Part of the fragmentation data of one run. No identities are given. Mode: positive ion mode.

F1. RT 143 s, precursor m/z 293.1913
peak_list = {63.087: 323, 81.070: 632, 102.091: 1000, 193.138: 695, 274.166: 426}

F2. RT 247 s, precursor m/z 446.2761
peak_list = {136.062: 156, 142.106: 38, 195.876: 37, 219.764: 38, 446.272: 1000}

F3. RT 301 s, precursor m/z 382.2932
peak_list = {50.949: 50, 95.085: 80, 95.092: 51, 111.936: 61, 121.065: 165, 262.217: 121, 382.293: 1000}

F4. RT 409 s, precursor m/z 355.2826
peak_list = {67.054: 102, 81.070: 163, 83.086: 84, 95.086: 159, 97.101: 99, 109.101: 152, 119.086: 72, 145.101: 77, 309.258: 118, 355.283: 1000}

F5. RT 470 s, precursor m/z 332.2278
peak_list = {107.968: 94, 118.985: 90, 204.874: 118, 241.767: 117, 332.229: 1000}

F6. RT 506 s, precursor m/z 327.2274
peak_list = {57.070: 101, 69.070: 98, 71.086: 131, 81.070: 123, 95.085: 119, 97.101: 70, 146.090: 67, 214.848: 66, 233.268: 70, 327.227: 1000}

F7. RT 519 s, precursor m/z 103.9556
peak_list = {58.066: 155, 62.930: 1000}

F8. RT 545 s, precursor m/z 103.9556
peak_list = {58.066: 142, 60.081: 68, 62.929: 1000}

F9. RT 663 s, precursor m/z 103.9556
peak_list = {62.930: 1000}

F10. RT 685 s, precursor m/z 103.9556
peak_list = {62.930: 1000}

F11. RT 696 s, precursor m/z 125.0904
peak_list = {55.870: 51, 125.090: 1000}

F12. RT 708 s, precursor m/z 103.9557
peak_list = {62.930: 1000}

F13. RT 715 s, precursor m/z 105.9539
peak_list = {60.987: 46, 64.928: 752, 78.997: 135, 97.008: 1000, 99.003: 104}

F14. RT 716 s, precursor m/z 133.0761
peak_list = {63.928: 50, 64.928: 80, 89.002: 1000, 90.001: 147, 98.007: 600, 99.006: 111, 117.960: 186, 118.968: 49, 123.964: 63, 133.076: 79}

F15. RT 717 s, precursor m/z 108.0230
peak_list = {67.935: 425, 70.942: 52, 85.007: 1000, 86.006: 125, 94.012: 124}

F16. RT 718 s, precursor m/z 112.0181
peak_list = {70.942: 1000, 71.941: 73, 88.004: 105, 88.952: 565, 89.002: 929, 97.010: 51, 98.007: 472, 106.963: 140}

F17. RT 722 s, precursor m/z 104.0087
peak_list = {60.987: 54, 62.930: 430, 78.997: 159, 97.008: 1000, 99.003: 76}

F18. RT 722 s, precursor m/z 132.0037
peak_list = {62.930: 505, 72.937: 1000, 88.004: 512, 90.903: 467, 90.948: 587, 97.009: 310, 99.003: 484, 113.964: 639, 121.966: 423, 122.019: 937}

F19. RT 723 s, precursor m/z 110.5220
peak_list = {72.937: 51, 77.999: 176, 87.004: 1000, 88.004: 86, 96.009: 56}

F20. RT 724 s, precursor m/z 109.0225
peak_list = {67.935: 1000, 68.943: 48, 72.937: 77, 77.001: 45, 77.999: 56, 85.946: 44, 86.007: 366, 87.004: 488, 90.948: 53, 95.012: 42}

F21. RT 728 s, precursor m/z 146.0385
peak_list = {62.929: 94, 64.928: 118, 97.008: 180, 118.967: 164, 121.966: 298, 122.019: 1000, 122.971: 216, 123.023: 796, 123.964: 808, 124.015: 480}

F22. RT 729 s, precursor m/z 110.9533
peak_list = {51.941: 69, 67.935: 62, 69.934: 184, 70.942: 120, 77.999: 54, 87.004: 666, 88.004: 1000, 88.952: 60, 96.009: 76, 97.010: 562}

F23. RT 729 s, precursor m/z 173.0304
peak_list = {90.903: 73, 99.003: 144, 122.019: 665, 131.930: 58, 131.974: 43, 132.004: 149, 149.941: 176, 150.014: 1000, 167.951: 51}

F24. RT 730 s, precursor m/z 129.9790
peak_list = {70.942: 49, 77.999: 115, 86.007: 69, 87.004: 1000, 88.953: 92, 96.009: 102, 97.008: 143, 111.968: 47, 113.964: 253}

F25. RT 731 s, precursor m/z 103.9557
peak_list = {60.987: 61, 62.929: 148, 78.997: 158, 97.008: 1000, 99.003: 83}

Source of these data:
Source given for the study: environmental samples
MS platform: Q Exactive
Sample: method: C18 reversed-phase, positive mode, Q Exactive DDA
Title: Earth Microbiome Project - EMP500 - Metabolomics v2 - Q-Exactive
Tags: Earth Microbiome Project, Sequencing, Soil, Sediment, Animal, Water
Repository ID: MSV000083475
